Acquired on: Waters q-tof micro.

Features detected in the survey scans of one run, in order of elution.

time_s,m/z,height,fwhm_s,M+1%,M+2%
97,430.362,1.9e3,3,-,-
97,149.133,1.9e3,3,-,-
97,250.178,1.1e4,3,15,-
97,226.180,3.6e3,3,27,-
97,191.144,2.9e3,2,-,-
97,163.149,2.9e3,3,-,-
97,406.292,2.7e3,3,-,-
97,222.181,2.5e3,3,-,-
97,109.102,2.2e3,4,14,-
97,496.424,2.1e3,3,-,-
97,147.117,1.7e3,3,16,-
97,193.159,7.7e3,3,18,-
97,173.133,6.1e3,3,15,-
97,209.154,2.8e3,4,16,-
97,95.086,2.1e3,3,14,-
97,496.417,2.0e3,2,-,-
97,119.085,1.4e3,2,11,-
97,408.309,1.1e4,3,-,-
97,266.171,5.9e3,4,-,-
97,422.266,1.9e3,3,-,-
97,208.170,1.8e3,3,-,-
97,198.186,1.4e3,4,-,-
97,133.102,1.6e3,3,-,-
98,282.280,6.8e3,3,24,-
98,482.326,2.5e3,3,22,-
99,369.383,2.4e3,2,-,-
99,435.367,1.6e3,2,36,-
99,266.151,3.1e3,5,10,19
102,391.339,1.6e3,3,-,-
102,509.381,2.1e3,3,-,-
102,430.364,1.4e3,4,-,-
103,237.149,7.2e3,4,10,-
103,211.169,2.5e3,3,-,-
103,175.149,9.1e3,3,-,-
103,408.309,7.1e3,3,-,-
103,193.159,6.3e3,3,17,-
103,173.133,2.5e3,2,-,-
103,432.393,2.2e3,2,-,-
103,266.171,5.6e3,3,15,-
103,163.149,4.8e3,3,-,-
